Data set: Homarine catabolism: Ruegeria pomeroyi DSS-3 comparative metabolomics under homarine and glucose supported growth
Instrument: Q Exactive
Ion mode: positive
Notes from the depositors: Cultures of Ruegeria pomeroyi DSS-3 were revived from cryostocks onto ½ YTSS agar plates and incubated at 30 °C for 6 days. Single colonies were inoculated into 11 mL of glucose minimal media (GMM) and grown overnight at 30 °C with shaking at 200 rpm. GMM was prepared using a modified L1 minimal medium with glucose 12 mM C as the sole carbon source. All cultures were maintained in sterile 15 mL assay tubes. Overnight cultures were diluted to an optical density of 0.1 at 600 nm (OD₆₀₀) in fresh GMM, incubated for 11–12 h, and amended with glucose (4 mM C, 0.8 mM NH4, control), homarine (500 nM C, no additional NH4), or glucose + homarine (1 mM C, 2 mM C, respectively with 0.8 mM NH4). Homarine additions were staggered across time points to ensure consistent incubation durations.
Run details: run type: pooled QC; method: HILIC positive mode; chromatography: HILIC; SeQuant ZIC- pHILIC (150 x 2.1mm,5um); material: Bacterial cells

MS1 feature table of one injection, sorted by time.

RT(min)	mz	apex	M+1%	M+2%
5.99	141.229	2.6e4	-	-
6.00	96.077	4.9e4	-	-
6.00	66.034	3.0e4	-	-
6.00	141.194	2.1e4	-	-
6.00	96.045	8.0e4	-	-
6.00	193.134	2.0e4	-	-
6.01	80.050	3.7e4	-	-
6.01	123.081	2.5e4	-	-
6.01	400.887	2.4e4	-	-
6.01	123.814	2.3e4	-	-
6.01	104.037	2.1e4	-	-
6.02	98.985	3.6e4	-	-
6.02	384.358	2.8e4	-	-
6.02	126.091	2.0e4	-	-
6.02	96.076	4.6e4	-	-
6.02	152.057	4.4e4	-	-
6.02	100.040	2.9e4	-	-
6.02	79.042	2.8e4	-	-
6.02	144.081	5.6e4	-	-
6.02	74.061	4.9e4	-	-
6.02	536.165	3.7e4	-	-
6.02	195.027	3.2e4	-	-
6.02	109.101	2.4e4	-	-
6.03	102.034	2.0e4	-	-
6.03	290.269	4.1e4	-	-
6.03	112.087	3.1e4	-	-
6.03	151.097	2.7e4	-	-
6.03	130.086	1.9e4	-	-
6.04	119.060	1.2e5	-	-
6.04	140.143	4.5e4	-	-
6.04	126.102	2.5e4	-	-
6.04	89.071	2.0e4	-	-
6.04	120.067	4.2e4	-	-
6.04	226.977	2.6e4	-	-
6.04	282.146	2.0e4	-	-
6.05	105.045	3.2e4	-	-
6.05	111.092	2.7e4	-	-
6.05	113.107	2.3e4	-	-
6.05	152.047	3.5e4	-	-
6.06	88.051	2.1e4	-	-
